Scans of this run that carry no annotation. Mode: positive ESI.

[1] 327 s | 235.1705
55.0553  607
67.0552  659
69.0709  1831
79.0552  601
81.0709  1267
83.0865  1185
93.0708  4038
95.0864  2010
97.1021  1310
107.0865  1429
109.1021  876
111.1177  739
121.1020  945
123.1176  590
125.0605  1414
133.1020  657
139.0761  10000
140.0795  1858
149.1334  656
153.0918  955
189.1649  1093
235.1705  8086

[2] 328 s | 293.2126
57.0344  2169
67.0551  1813
69.0705  902
79.0547  1373
81.0706  2852
83.0862  1064
91.0549  1349
93.0705  2006
95.0862  2751
105.0705  1580
107.0862  1680
109.1017  1288
119.0861  1960
121.1016  1401
131.0860  1392
133.1014  1666
137.0963  904
145.1017  1197
147.1171  906
219.1748  10000
220.1772  974
275.2021  1092

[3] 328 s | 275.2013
55.0551  1565
57.0344  2683
67.0551  2537
69.0706  1713
79.0549  1926
81.0706  3962
83.0863  1549
91.0549  5332
93.0705  3218
95.0863  2917
105.0705  7651
107.0861  2793
119.0860  7563
121.1016  2035
131.0860  2842
133.1016  10000
145.1015  2441
147.1171  6895
159.1172  2681
161.1326  1948
219.1748  4165
275.2013  8521

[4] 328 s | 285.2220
55.0551  1920
69.0707  3506
81.0706  1575
83.0863  2416
95.0863  1672
97.1018  2983
109.1017  1815
145.1014  2771
147.0807  2146
149.0966  5005
159.0811  2311
159.1173  5264
173.0968  1833
175.1121  4429
187.1125  3306
189.1279  6372
201.1280  10000
203.1435  1735
215.1436  4666
229.1592  2986
243.1748  2448
285.2217  5171

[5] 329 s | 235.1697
67.0549  552
69.0707  990
81.0705  998
93.0705  3086
95.0862  1908
97.1018  698
107.0861  1442
109.1018  812
111.1176  475
119.0857  734
121.1015  864
125.0602  1522
133.1014  1122
139.0757  8696
140.0793  561
147.1173  546
153.0913  795
161.1330  535
179.1074  520
189.1642  2078
217.1595  715
235.1697  10000

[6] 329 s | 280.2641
55.0551  2178
57.0707  1957
67.0550  6768
69.0707  4458
71.0862  1132
81.0706  10000
83.0862  4470
93.0705  1821
95.0862  9717
97.1018  2598
107.0861  1621
109.1017  5146
119.0860  1544
121.1016  1918
123.1173  2246
133.1014  1871
135.1172  1526
137.1328  1036
147.1172  1571
149.1329  1107
245.2272  1715
263.2377  1245

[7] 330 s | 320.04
287.0108  10000
288.0143  2646
289.0080  2979

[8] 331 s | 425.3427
81.0706  5298
93.0704  3225
95.0862  10000
105.0705  3513
107.0862  6743
109.1018  8159
119.0862  4958
121.1017  6650
123.1172  3347
133.1016  5215
135.1173  5566
145.1016  5376
147.1174  6289
149.1329  5000
159.1173  6387
161.1329  6040
163.1485  3909
173.1329  4709
175.1485  4250
187.1485  3899
189.1643  4031
201.1643  4956

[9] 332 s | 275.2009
55.0550  2859
67.0549  4485
69.0706  1504
79.0548  4790
81.0705  3335
91.0547  3567
93.0704  3528
95.0860  2072
105.0703  5483
107.0495  2134
107.0859  5371
109.1015  3523
117.0702  1486
119.0858  5742
121.1014  2252
131.0857  2032
133.1014  6431
145.1013  2109
147.1169  5015
149.0962  10000
159.1169  1884
275.2008  5986

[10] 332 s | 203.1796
64.0152  650
67.0549  775
69.0705  1087
81.0704  2723
84.9603  854
91.0546  580
93.0704  1311
95.0860  6826
105.0702  2773
107.0859  3086
109.1015  6755
119.0858  3568
121.1015  2275
123.1171  1043
133.1013  3900
135.1169  482
143.0854  487
147.1169  7128
148.1199  518
161.1326  2895
175.1482  1184
203.1794  10000

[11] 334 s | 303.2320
59.0500  4016
81.0705  3523
95.0860  4690
107.0860  7124
109.1017  4651
121.1015  6401
133.1015  3867
137.0964  5024
145.1014  3301
147.1171  4221
151.1120  6621
161.1327  3801
165.1276  5698
177.1277  9722
187.1490  3171
201.1642  4609
219.1744  3665
227.1796  3416
229.1591  4998
245.1902  10000
285.2217  9810
303.2322  6807

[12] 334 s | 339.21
67.0550  2690
81.0705  5435
93.0704  4265
95.0861  6826
105.0704  3750
107.0860  6255
109.1016  5708
111.0809  7368
119.0859  5347
121.1016  5874
123.0808  6138
123.1171  4871
133.1015  5215
135.1172  3171
137.0963  3628
143.0625  2996
147.1171  3438
157.0781  5586
169.0781  3218
183.0939  4824
197.1093  2898
339.2090  10000

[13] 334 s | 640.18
69.0342  1489
123.0444  4331
141.0548  1932
151.0392  5117
155.0706  2140
169.0498  8872
179.0342  1836
183.0656  10000
193.0500  8804
194.0532  1436
377.0663  9531
378.0697  3420
455.1140  2988
469.0927  3167
470.0959  1564
483.1083  6851
484.1122  3567
501.1189  7837
502.1230  4377
511.1035  1504
543.1290  2009
561.1411  1599

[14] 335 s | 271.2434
81.0708  2957
95.0864  4548
105.0708  3188
107.0864  2922
109.1021  4609
119.0863  2976
121.1020  2947
123.1176  2659
133.1019  2283
135.1176  2450
147.1175  2659
149.1333  2878
159.1176  1732
161.1333  3149
163.1490  2003
173.1334  1642
175.1489  3303
187.1492  2075
189.1645  1815
201.1648  2832
215.1806  3516
271.2432  10000

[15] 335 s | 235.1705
57.0709  3271
69.0709  580
81.0344  285
81.0708  1448
93.0708  552
95.0865  1180
99.0449  853
107.0865  1050
109.1020  1201
119.0863  754
121.1020  449
133.1020  1099
137.1333  779
139.0761  769
147.1178  715
149.1338  321
161.0968  279
161.1330  371
179.1076  4177
189.1648  2490
217.1600  515
235.1705  10000

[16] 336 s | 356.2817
55.0552  4006
57.0709  2654
67.0553  6885
69.0709  6367
72.0454  6973
73.0294  2283
74.0611  5210
79.0551  2903
81.0708  10000
83.0865  4856
88.0402  4856
90.0558  2489
91.0552  2367
93.0708  4673
95.0865  9121
97.1022  3215
102.0559  5923
107.0864  3579
109.1020  4878
119.0864  2479
121.1021  4700
135.1177  2888

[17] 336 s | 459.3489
81.0708  6455
93.0707  4233
95.0864  9580
105.0710  3713
107.0865  6387
109.1021  6841
119.0864  6289
121.1020  10000
123.1176  3555
133.1020  7295
135.1175  5874
145.1020  5469
147.1177  5850
149.1329  6470
159.1180  4800
161.1335  5166
173.1331  3701
175.1492  5791
177.1642  6147
187.1491  5542
189.1644  4890
203.1803  3223

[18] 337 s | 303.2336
81.0706  4510
95.0861  7431
107.0861  7193
109.1017  6249
119.0858  4775
121.1016  7269
133.1016  3632
135.1174  4137
145.1013  4366
147.1171  5154
151.1119  4387
159.1172  3470
161.1328  3935
165.1276  3708
177.1276  8021
187.1488  3523
201.1640  4165
227.1794  4876
229.1589  3412
245.1903  10000
285.2217  8834
303.2318  7527

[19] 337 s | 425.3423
81.0706  4736
93.0705  2761
95.0861  10000
107.0860  6382
109.1017  8320
119.0860  4661
121.1016  8486
123.1172  3298
133.1015  4709
135.1172  4248
145.1016  3650
147.1172  4744
149.1327  2729
159.1171  3518
161.1328  3979
163.1484  2908
173.1328  3250
187.1486  3252
189.1643  4421
199.1484  2644
201.1641  3369
203.1799  4392

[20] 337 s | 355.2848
55.0550  2236
67.0550  5293
69.0706  4238
79.0549  1913
81.0705  9922
83.0862  4202
93.0705  3374
95.0861  10000
97.1017  3662
107.0861  3289
109.1017  5981
119.0860  2014
121.1016  5107
123.1172  3730
133.1016  2773
135.1171  3132
147.1171  2341
149.1329  2659
161.1329  2922
163.1486  1968
245.2270  2615
263.2373  2130

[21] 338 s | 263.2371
55.0550  1213
57.0707  1667
67.0549  6196
69.0706  2240
79.0548  1399
81.0704  9819
83.0861  1835
91.0547  1206
93.0704  2612
95.0860  10000
107.0859  1832
109.1016  6489
119.0858  1442
121.1015  2522
123.1171  2368
133.1014  2307
135.1170  1505
147.1169  1842
161.1326  1741
175.1481  1191
245.2263  2416
263.2370  2367

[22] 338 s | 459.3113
69.0706  4399
81.0705  7466
95.0862  8403
107.0862  7280
109.1018  7231
119.0860  5532
121.1017  10000
133.1015  7925
135.1173  5903
145.1020  4417
147.1175  5742
149.1330  6772
159.1171  4004
161.1328  5361
173.1326  5000
175.1485  6992
187.1486  4307
203.1436  8467
221.1541  6045
342.2509  6079
395.2959  4285
459.3114  4036

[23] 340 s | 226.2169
55.0551  2189
57.0707  3584
69.0706  10000
71.0863  2020
81.0705  2279
83.0862  6016
86.0606  1674
93.0704  1522
95.0861  3184
97.0654  2089
97.1018  5156
100.0763  2710
107.0860  1648
109.1016  2637
111.0809  1847
111.1173  3257
114.0918  2690
121.1016  2632
135.1171  3347
191.1797  3110
209.1904  1501
226.2168  2238

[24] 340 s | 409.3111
81.0705  1649
83.0861  1600
95.0860  2805
107.0860  2057
109.1016  2778
119.0860  1829
121.1015  2354
123.1171  1591
131.0858  2063
133.1014  1311
145.1014  1597
149.1329  1306
159.1170  1420
171.1170  2260
173.1327  10000
187.1485  2422
199.1483  2610
201.1641  1439
213.1641  4719
214.1717  6411
215.1794  4539
241.1952  2114

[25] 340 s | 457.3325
81.0705  4470
93.0706  2751
95.0862  10000
107.0861  5854
109.1017  9878
119.0860  3342
121.1016  7954
123.1171  2876
127.1122  2686
133.1015  4292
135.1172  4922
137.1329  3877
147.1170  3647
149.1327  3062
159.1172  2571
161.1328  3315
173.1329  3352
175.1488  2864
177.1643  5952
185.1325  2593
187.1485  4229
189.1644  2886

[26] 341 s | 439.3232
69.0708  1987
81.0708  4966
93.0708  2113
95.0864  10000
105.0707  1755
107.0864  5396
109.1020  5903
119.0863  2688
121.1020  5928
123.1177  2646
133.1020  3142
135.1175  3203
137.1332  3521
147.1176  2952
149.1331  2015
159.1177  1910
161.1333  2271
177.1649  2456
185.1333  1797
187.1490  1597
189.1648  4041
203.1806  2585

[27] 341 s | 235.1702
57.0708  749
69.0708  3125
79.0551  1083
81.0707  783
93.0707  3210
95.0863  1562
105.0706  1147
107.0862  1064
109.1021  692
111.0447  652
119.0861  990
121.0654  715
125.0605  856
133.1018  2446
139.0759  10000
147.1172  734
151.0759  4973
161.0968  898
165.0916  1615
179.1073  985
189.1644  1104
235.1700  2693

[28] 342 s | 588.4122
334.2478  110
361.2599  89
447.3330  542
474.3457  152
475.3311  81
503.3231  65
560.4171  1455
561.4228  209
588.4124  10000

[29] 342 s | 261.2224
67.0552  5039
79.0552  5742
81.0708  7803
93.0708  10000
95.0864  7021
105.0707  2778
107.0864  9253
109.1020  4131
119.0863  3000
121.1020  8223
131.0862  4546
133.1019  3367
135.1175  7466
145.1018  4148
147.1176  3315
149.1332  5586
159.1176  3235
161.1334  2949
163.1489  3960
173.1333  3750
243.2118  9414
261.2224  7456

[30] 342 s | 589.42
334.2485  229
361.2590  127
379.2694  125
390.2392  136
447.3320  938
448.3348  396
457.3152  112
474.3450  288
475.3364  186
503.3228  116
560.4163  2023
561.4199  1305
562.4225  123
570.4014  92
589.4149  10000

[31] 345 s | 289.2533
69.0706  646
81.0706  2303
93.0705  702
95.0861  3835
97.0654  739
107.0861  1017
109.1017  1644
121.1017  1134
135.1171  1227
137.1328  1051
139.1120  6025
149.1327  1104
151.1484  1810
153.1277  10000
161.1328  955
163.1484  979
175.1486  1047
189.1639  607
201.1639  613
215.1799  933
271.2425  4287
289.2530  3813

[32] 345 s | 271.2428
69.0706  2426
81.0706  4194
95.0861  4592
105.0704  7598
107.0861  2808
109.1017  3232
111.1173  2080
119.0860  4341
121.1016  2314
123.1173  2408
133.1015  2568
137.1328  4397
145.1015  2284
147.1171  2402
149.1328  3118
161.1328  3491
175.1485  3179
187.1486  1884
189.1641  2471
201.1642  3289
215.1799  3345
271.2425  10000

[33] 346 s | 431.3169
64.0554  4756
93.0704  3271
95.0861  5010
107.0860  6470
109.1018  3643
119.0857  4653
121.1013  7031
133.1013  7183
135.1170  6230
145.1014  3059
147.1170  6890
151.1118  3425
159.1170  4204
161.1324  3618
163.1119  5107
177.1273  6118
187.1486  4004
195.1382  8330
205.1590  10000
213.1639  3494
219.1744  3259
231.1744  8862

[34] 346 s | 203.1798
64.0773  589
67.0549  777
69.0705  878
81.0705  2629
91.0546  529
93.0703  1405
95.0860  8457
96.0894  453
105.0703  2754
107.0859  3806
109.1015  7983
110.1050  443
119.0858  2942
121.1015  2395
123.1171  1022
133.1014  3542
135.1168  475
147.1169  7339
148.1200  481
161.1326  2344
175.1482  1119
203.1796  10000

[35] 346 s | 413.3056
63.9113  3982
81.0705  5166
93.0704  5034
95.0861  7588
105.0704  3557
107.0860  10000
109.1017  6748
119.0859  6201
121.1016  7871
133.1014  8628
135.1171  7139
145.1013  4304
147.1171  8438
149.1326  4131
159.1171  4783
161.1329  5566
163.1118  4414
173.1327  3765
177.1277  5479
187.1483  3750
205.1590  4736
231.1748  5923

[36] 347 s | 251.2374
55.0550  1959
57.0707  2532
67.0550  5879
69.0706  5034
71.0499  2603
71.0862  2002
79.0549  2761
81.0705  9385
83.0862  4070
85.0655  1040
93.0704  4370
95.0861  10000
97.0653  1180
97.1017  2612
107.0860  3313
109.1017  4431
121.1016  7158
123.1171  1440
135.1171  4734
149.1328  1709
233.2267  1185
251.2374  1781

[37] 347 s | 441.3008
69.0706  742
81.0704  1044
93.0703  764
95.0860  2042
107.0859  1134
109.1017  1522
119.0859  1079
121.1015  1537
123.1169  731
133.1013  1411
135.1170  1238
145.1010  791
147.1170  1097
149.1326  917
159.1172  737
161.1324  829
173.1328  977
175.1118  1680
175.1482  999
397.2726  1220
423.2892  4343
441.3006  10000

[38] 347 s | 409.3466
81.0704  3091
93.0703  2164
95.0860  7524
105.0702  2144
107.0859  5474
109.1015  4487
119.0858  2118
121.1014  5352
133.1012  3311
135.1169  2651
145.1011  1506
147.1169  3240
149.1325  5737
161.1326  2148
163.1118  2065
163.1482  4160
175.1481  3916
177.1638  7485
187.1480  2358
189.1637  3447
203.1795  10000
205.1587  5420

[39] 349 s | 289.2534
69.0707  1449
81.0706  3320
93.0706  1230
95.0862  4761
107.0861  1813
109.1018  2465
121.1018  1650
123.1174  1455
133.1015  1024
135.1172  1620
137.1330  1154
139.1121  6299
149.1329  1967
151.1487  1973
153.1278  10000
161.1331  1401
163.1485  1582
175.1485  1571
189.1643  1119
215.1801  1101
271.2425  4282
289.2531  4355

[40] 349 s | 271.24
69.0707  2610
81.0707  5054
95.0862  5200
105.0705  5542
107.0862  3269
109.1018  3928
119.0861  3589
121.1017  3022
133.1016  2805
135.1172  2413
137.1328  3669
145.1017  2078
147.1172  3010
149.1331  3425
161.1329  3098
163.1484  2137
175.1486  3740
187.1487  2322
189.1644  2385
201.1643  3064
215.1799  3647
271.2426  10000

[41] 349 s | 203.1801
57.0707  434
67.0551  955
69.0708  1241
81.0707  3069
83.0863  489
91.0550  906
93.0708  1368
95.0863  6104
105.0706  6719
107.0862  2413
109.1019  5850
119.0862  4399
121.1018  2303
123.1175  1158
133.1018  5322
135.1172  514
145.1018  388
147.1174  9434
148.1206  743
161.1331  3506
175.1490  1664
203.1802  10000

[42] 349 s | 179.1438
55.0552  2454
67.0551  8511
69.0708  2015
79.0551  5977
81.0343  1929
81.0707  10000
83.0500  3835
83.0864  2424
91.0550  4456
93.0707  4795
95.0863  8911
97.0656  4312
105.0706  3022
107.0863  1565
109.1019  1766
111.0812  1318
113.0968  1526
119.0862  3875
133.1018  3062
135.1176  1210
161.1332  2627
179.1437  8379

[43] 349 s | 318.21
53.0761  590
55.0551  642
56.9656  801
93.0707  978
95.0859  806
107.0862  812
117.0699  718
121.1019  993
123.1173  796
149.0971  851
296.0826  806
300.7586  769
312.1796  792
318.2137  10000

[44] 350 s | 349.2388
81.0707  2467
93.0706  1914
95.0863  2876
107.0863  4268
109.1018  1892
111.0811  1681
119.0862  1134
121.1019  3323
123.0812  1113
125.0967  1082
133.1017  1608
135.0811  10000
135.1173  1687
137.0966  1602
139.0760  1182
147.1174  1035
149.0968  1755
149.1332  4023
153.0916  2388
161.1331  2365
163.1485  1127
349.2383  1367

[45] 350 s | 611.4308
64.0966  3152
73.9833  234
75.9633  242
256.8641  256
311.7499  255
317.2102  10000
318.2121  1124
335.2081  7788
336.2103  1364
353.2181  1442

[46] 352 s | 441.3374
81.0706  5640
93.0705  3633
95.0862  8501
107.0861  5864
109.1018  6377
119.0861  5708
121.1017  6895
123.1173  3474
133.1016  5454
135.1173  6226
137.1330  2805
145.1014  5767
147.1173  6699
149.1328  4382
159.1172  7104
161.1329  10000
163.1486  4070
173.1330  4270
175.1488  5049
187.1487  4114
189.1645  6094
205.1591  3401

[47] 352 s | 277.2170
55.0551  1537
67.0550  2515
69.0707  1919
71.0863  1165
79.0550  4702
81.0706  4326
83.0862  1296
91.0549  1255
93.0705  10000
95.0862  3257
105.0705  2083
107.0861  6094
119.0860  1544
121.1017  3718
133.1016  1137
135.1172  3984
147.1171  1405
149.1329  2050
161.1328  1237
163.1483  1080
235.1701  1061
277.2163  1366

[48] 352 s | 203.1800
64.0705  740
67.0550  585
69.0707  895
81.0706  2957
83.0863  479
84.9604  518
91.0549  569
93.0705  1259
95.0862  5737
105.0705  3113
107.0861  2573
109.1018  4451
119.0861  3171
121.1017  2064
123.1175  959
133.1016  3352
135.1174  580
147.1172  7402
148.1204  574
161.1329  2439
175.1484  853
203.1800  10000

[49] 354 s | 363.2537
81.0705  2815
93.0705  2073
95.0862  3267
107.0861  5122
109.1018  2537
119.0861  2480
121.1017  4116
123.1172  1869
133.1016  2412
135.0808  10000
135.1172  3042
139.0757  1536
145.1014  1583
147.1172  3735
149.0965  2275
149.1328  1813
153.0913  1936
159.1172  1664
161.1329  2484
187.1483  1508
283.2062  1978
363.2543  2581

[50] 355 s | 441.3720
69.0704  3599
81.0703  4873
93.0702  3804
95.0858  10000
107.0856  5698
109.1013  7148
119.0855  4236
121.1012  7451
123.1169  4028
133.1011  4463
135.1166  5522
145.1010  3574
147.1166  5708
149.1324  4478
159.1166  3958
161.1323  4680
163.1479  3318
173.1324  3818
175.1481  2837
187.1481  3743
189.1637  2942
201.1633  2900

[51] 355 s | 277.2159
55.0549  2932
67.0548  6738
69.0704  5952
79.0547  6060
81.0339  6133
81.0703  8271
83.0496  2157
91.0545  2795
93.0702  10000
95.0494  4998
95.0858  4609
105.0702  3047
107.0857  6489
109.1013  2925
119.0856  2512
121.1012  3101
133.1011  3323
135.1167  2722
147.1166  2646
151.1116  3213
165.1272  2491
277.2157  4807

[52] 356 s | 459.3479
81.0706  4905
93.0705  3284
95.0861  10000
107.0860  8633
109.1016  6562
119.0862  3450
121.1017  8696
123.1174  3936
133.1016  5176
135.1171  5869
137.1324  3103
147.1172  6855
149.1329  5703
159.1172  3530
161.1326  6021
163.1486  3401
175.1485  6235
177.1290  3640
177.1644  9810
187.1485  3857
189.1642  8647
203.1799  4556

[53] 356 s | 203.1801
55.0551  558
67.0551  785
69.0707  1372
81.0706  3008
83.0863  685
91.0549  753
93.0706  1210
95.0862  6372
96.0895  323
105.0705  4851
107.0861  3406
109.1018  5063
119.0861  3728
121.1016  2244
123.1172  1362
133.1017  4033
135.1172  617
147.1172  7944
148.1203  729
161.1329  2744
175.1484  892
203.1800  10000

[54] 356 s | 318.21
53.9339  478
60.0452  528
93.0704  755
115.9234  613
119.0860  644
121.1017  876
123.1172  754
168.2120  568
246.0204  634
318.2117  10000

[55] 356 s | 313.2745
55.0551  895
57.0344  2979
57.0708  10000
58.0741  294
67.0551  1346
69.0707  1768
71.0863  7085
81.0706  2255
83.0863  2025
85.1019  4109
89.0604  604
95.0862  3438
97.1018  975
103.0758  455
109.1018  1570
117.0915  218
123.1173  647
257.2480  349
313.2746  1072

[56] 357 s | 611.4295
121.1019  210
317.2096  9058
318.2113  905
335.2076  10000
336.2103  1464
353.2173  2336
551.2332  336

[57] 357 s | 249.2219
55.0551  4136
67.0551  7290
69.0707  8569
79.0549  3665
81.0342  10000
81.0706  8872
83.0499  2896
83.0862  2571
93.0705  3767
95.0498  8257
95.0862  5024
97.1018  2783
105.0705  2561
107.0861  3481
109.0653  2430
109.1018  3279
121.1017  2137
123.1173  1771
133.1016  2656
151.1121  7500
165.1277  2678
249.2224  3586

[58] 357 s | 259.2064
67.0551  2114
81.0707  2211
91.0549  2369
93.0705  2427
95.0862  2377
105.0705  4536
119.0861  2954
131.0861  2491
133.1016  2394
143.0860  2349
145.1014  1688
147.1172  3301
157.1017  3101
159.1172  1691
161.1328  3599
171.1172  3101
173.1330  2058
185.1329  2449
189.1278  2625
199.1486  1760
241.1957  3899
259.2062  10000

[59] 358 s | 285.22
69.0707  1074
81.0705  1080
93.0705  1010
95.0860  1802
105.0703  1271
107.0860  1903
109.1017  3024
119.0859  1304
133.1014  2118
137.0962  1723
145.1014  1504
147.1170  1223
159.1170  1644
173.1326  980
177.1276  1237
185.1329  1200
187.1485  1476
201.1642  1785
227.1798  1377
229.1588  2055
267.2114  1786
285.2213  10000

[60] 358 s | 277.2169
55.0551  2900
67.0550  6514
69.0706  5864
79.0550  5942
81.0342  6128
81.0705  7354
91.0549  2832
93.0705  10000
95.0497  5034
95.0861  5273
105.0705  3140
107.0860  5645
109.1018  2573
119.0860  3333
121.1015  2502
133.1015  3184
135.1172  1985
147.1172  2800
151.1121  2815
161.1327  2041
165.1275  2512
277.2172  3967

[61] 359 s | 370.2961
67.0550  1422
69.0706  1293
70.0659  1541
81.0704  2452
84.0450  6890
86.0607  3413
88.0763  3999
93.0704  1260
95.0860  2625
98.0606  10000
100.0762  2423
102.0555  1305
107.0861  1418
109.1016  1434
116.0710  5713
121.1014  1522
124.0759  1362
135.1170  1428
142.0864  1921
304.2636  3484
322.2741  3933
352.2847  6138

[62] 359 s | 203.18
55.0550  464
67.0550  747
69.0706  1384
81.0705  4470
83.0861  544
84.9603  1042
91.0549  669
93.0705  1493
95.0861  6431
105.0703  3459
107.0860  3145
109.1016  5732
119.0860  4150
121.1015  2053
123.1172  1208
133.1015  3979
135.1173  563
147.1171  9639
148.1201  670
161.1328  3088
175.1485  837
203.1797  10000

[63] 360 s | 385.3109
81.0704  3792
93.0704  2291
95.0861  5562
98.0605  2866
107.0860  4038
109.1015  5083
119.0859  3215
121.1014  4939
123.1171  3171
133.1014  2974
135.1170  5493
145.1013  3601
147.1169  2810
149.1326  2930
159.1171  1959
161.1329  2461
163.1118  10000
177.1276  2812
191.1797  3440
231.1747  2008
367.3004  7075
385.3144  3806

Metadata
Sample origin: Euphorbiaceae
MS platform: Q-Exactive Plus
Preparation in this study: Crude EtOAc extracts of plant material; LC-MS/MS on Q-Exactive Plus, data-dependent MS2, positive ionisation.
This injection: material: plant crude extract; setting: New Caledonia; extract: ethyl acetate; method: Q-Exactive Plus, ddMS2, positive mode
Dataset: New Caledonian Euphorbiaceae part2
